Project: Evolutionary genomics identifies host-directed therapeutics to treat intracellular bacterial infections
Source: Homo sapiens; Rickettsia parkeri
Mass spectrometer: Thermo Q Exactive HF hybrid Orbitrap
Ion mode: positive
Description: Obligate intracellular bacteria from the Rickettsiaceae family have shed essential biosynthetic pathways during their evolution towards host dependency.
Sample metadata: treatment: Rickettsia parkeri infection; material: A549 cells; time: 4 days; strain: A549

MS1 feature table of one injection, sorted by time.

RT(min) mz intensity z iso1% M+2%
10.97 902.3241 2.6e6 - - -
10.97 565.5669 2.0e6 - - -
10.97 341.2435 1.4e6 - - -
10.97 236.7160 1.1e6 - - -
10.98 301.7887 7.7e6 - - -
10.98 225.9506 6.1e6 - - -
10.98 820.7757 2.8e6 - - -
10.98 226.2083 1.5e6 - - -
10.98 963.9035 4.1e6 - - -
10.98 1528.4023 2.0e6 - - -
10.99 668.6343 3.5e6 - - -
11.00 225.6999 9.5e6 2 22 -
11.00 960.8391 6.7e6 1 71 -
11.00 1326.2771 6.2e6 1 83 60
11.00 967.8512 5.0e6 - - -
11.00 605.5483 3.0e6 - - -
11.00 300.1444 2.0e6 - - -
11.00 1319.2355 8.5e6 1 93 45
11.00 348.2016 4.5e6 - - -
11.00 1036.9269 1.3e6 - - -
11.00 258.0976 1.0e6 - - -
11.00 339.2894 9.2e5 - - -
11.01 923.7476 2.1e6 - - -
11.01 459.3544 1.8e6 - - -
11.01 904.3594 1.5e6 - - -
11.02 1293.2182 3.9e6 1 101 51
11.02 897.7325 2.0e6 - - -
11.02 968.9016 1.8e6 - - -
11.02 694.6500 1.8e6 1 67 -
11.03 896.8088 3.7e6 1 56 -
11.03 575.5036 3.4e6 - - -
11.03 1345.2473 2.1e6 1 67 -
11.03 228.1050 1.9e6 - - -
11.03 981.9072 1.7e6 - - -
11.03 631.5659 1.3e6 - - -
11.03 1022.9110 1.2e6 - - -
11.03 611.5416 1.1e6 - - -
11.03 966.8478 7.3e6 - - -
11.03 301.7934 6.1e6 - - -
11.03 923.8257 3.7e6 - - -
11.03 846.7924 2.6e6 - - -
11.03 232.2111 2.1e6 - - -
11.03 980.9019 1.6e6 - - -
11.03 889.7618 1.2e6 - - -
11.03 904.3363 1.1e6 - - -
11.04 838.7844 3.8e6 - - -
11.04 629.5505 2.0e6 1 45 -
11.04 949.8445 1.1e6 - - -
11.06 933.7883 8.2e6 1 42 -
11.06 922.8232 4.0e6 - - -
11.06 993.8662 3.1e6 - - -
11.06 232.2038 3.0e6 2 27 -
11.06 986.8545 2.7e6 1 85 -
11.06 232.4548 1.9e6 - - -
11.06 1015.9359 1.4e6 - - -
11.06 232.4618 1.4e6 - - -
11.07 839.7893 2.2e6 - - -
11.08 852.8378 2.3e6 1 83 -
11.08 867.8122 1.3e6 - - -
11.08 1056.8951 3.6e6 1 62 -
11.08 550.4917 1.6e6 - - -
11.08 948.8380 1.4e6 - - -
11.08 523.4728 1.0e6 - - -
11.09 509.4930 3.9e6 1 39 -
11.09 792.7522 2.1e6 1 46 -
11.10 878.8541 1.1e7 1 68 24
11.10 866.8527 2.4e6 1 63 -
11.10 892.8700 9.1e6 1 69 20
11.10 1025.9306 6.9e6 - - -
11.10 1039.9461 6.7e6 - - -
11.10 869.7573 1.0e6 - - -
11.11 959.8039 5.2e6 - - -
11.11 549.4876 3.8e6 - - -
11.11 813.7307 3.5e6 - - -
11.11 238.7077 1.7e6 2 25 -
11.11 238.9586 1.2e6 - - -
11.12 905.8734 9.5e6 1 36 11
11.12 561.5244 9.5e6 1 48 -
11.12 1030.8790 7.4e6 1 81 -
11.12 791.7493 3.6e6 - - -
11.12 872.8068 3.4e6 1 61 -
11.12 992.8622 2.9e6 - - -
11.12 1019.8810 1.5e6 - - -
11.12 921.8981 1.1e6 - - -
11.12 1083.9139 1.1e6 1 69 -
11.12 591.5352 9.7e5 - - -
11.13 589.5558 5.2e6 - - -
11.13 898.8227 2.9e6 1 67 -
11.13 238.7152 1.1e6 - - -
11.13 537.5237 9.0e6 1 50 11
11.13 863.8204 5.7e6 - - -
11.15 1024.9270 8.6e6 - - -
11.15 837.8017 7.7e6 1 16 -
11.15 1038.9423 7.7e6 - - -
11.15 817.7645 5.7e6 1 57 23
11.15 843.7806 2.6e6 1 63 -
11.15 814.7339 2.4e6 - - -
11.15 1018.8796 1.8e6 - - -
11.15 839.7470 6.8e6 1 65 15
11.15 930.8856 6.7e6 1 80 -
11.15 893.8271 4.1e6 1 28 -
11.15 895.7727 2.5e6 1 58 -
11.15 866.7652 2.4e6 - - -
11.15 1082.9109 1.4e6 - - -
11.15 954.7353 1.1e6 - - -
11.15 834.6983 9.6e5 - - -
11.16 590.5591 2.1e6 - - -
11.16 611.5426 9.4e5 - - -
11.17 944.9018 6.7e6 1 68 21
11.17 1064.9578 4.4e6 - - -
11.17 587.5399 1.8e6 1 43 -
11.17 901.8369 1.2e6 - - -
11.18 1050.9429 4.2e6 1 86 -
11.18 932.8947 1.5e6 - - -
11.18 921.7889 2.3e6 1 52 -
11.19 666.6878 1.0e6 - - -
11.20 1065.9614 3.7e6 1 42 -
11.20 865.7616 3.6e6 - - -
11.20 924.8391 3.2e6 1 62 -
11.20 960.8046 2.8e6 - - -
11.20 1010.9088 1.9e6 - - -
11.20 1076.9574 1.8e6 1 87 -
11.20 1091.9767 1.5e6 1 55 -
11.20 889.7619 1.0e6 - - -
11.20 985.8201 3.4e6 1 76 20
11.20 478.3896 1.0e6 - - -
11.21 934.7863 2.8e6 - - -
11.22 908.7737 9.5e5 - - -
11.23 1090.9736 2.2e6 - - -
11.23 772.6971 1.8e6 1 75 -
11.23 915.7776 4.2e6 1 73 -
11.23 941.7930 4.0e6 1 64 25
11.23 994.9211 3.4e6 1 87 -
11.23 989.8737 2.0e6 - - -
11.23 956.8994 2.0e6 1 60 -
11.23 1011.8355 1.6e6 1 57 -
11.23 951.8552 1.5e6 1 62 -
11.23 627.5354 1.1e6 1 56 -
11.23 947.8042 1.1e6 1 56 -
11.23 870.7990 1.0e6 - - -
11.24 962.8535 8.6e6 1 70 -
11.24 1020.9349 3.4e6 1 74 37
11.24 966.8857 1.2e6 1 52 -
11.24 637.5565 1.1e6 - - -
11.24 601.5194 1.0e6 - - -
11.25 891.7770 2.4e6 1 65 -
11.25 591.5714 1.9e6 1 39 -
11.26 970.9197 2.6e6 1 77 -
11.26 565.5500 1.6e6 1 48 -
11.26 822.7914 5.8e6 1 67 19
11.27 848.8076 8.5e6 1 65 -
11.27 969.8661 7.3e6 - - -
11.27 982.9150 1.8e6 - - -
11.27 1116.9882 9.6e5 - - -
11.28 796.7758 1.1e6 - - -
11.28 869.7959 1.3e6 - - -
11.29 968.8629 1.1e7 - - -
11.29 1014.8891 1.1e6 - - -
11.30 883.7727 6.3e6 - - -
11.30 983.9247 1.3e6 - - -
11.30 850.8181 1.2e6 - - -
11.31 226.2112 4.4e6 2 22 -
11.31 226.4620 2.7e6 - - -
11.31 997.9371 1.3e6 - - -
11.31 922.8754 1.0e6 - - -
11.31 301.7922 5.1e6 - - -
11.31 925.7616 2.0e6 1 64 -
11.31 579.5346 1.9e6 1 54 -
11.31 880.2970 1.2e6 - - -
11.31 1015.8881 1.0e6 1 79 -
11.32 605.5503 6.8e6 1 51 14
11.32 946.8692 6.4e6 1 53 -
11.32 905.3209 2.5e6 1 51 -
11.32 884.7723 2.3e6 - - -
11.32 632.5697 2.2e6 - - -
11.32 613.5572 1.2e6 - - -
11.32 349.2051 1.0e6 - - -
11.32 393.2315 9.2e5 - - -
11.33 960.8941 1.0e7 1 67 -
11.33 226.2040 7.4e6 2 22 -
11.33 1016.9487 7.2e6 1 28 -
11.33 577.5190 5.5e6 - - -
11.33 852.8013 4.8e6 1 62 22
11.33 226.4548 4.7e6 - - -
11.33 232.7078 4.4e6 2 25 -
11.33 631.5657 3.2e6 - - -
11.33 232.9586 3.1e6 - - -
11.33 930.7382 2.9e6 1 65 -
11.33 921.8625 1.7e6 - - -
11.33 879.7203 1.3e6 - - -
11.33 243.7240 9.3e5 - - -
11.34 640.5870 1.4e6 - - -
11.34 565.5676 1.2e6 - - -
11.34 224.1758 9.8e5 - - -
11.34 341.2435 9.0e5 - - -
11.35 232.7153 2.9e6 - - -
11.35 951.7774 2.0e6 1 60 -
11.35 232.9660 2.0e6 - - -
11.35 931.3645 1.7e6 1 51 -
11.36 910.7869 6.0e6 1 27 -
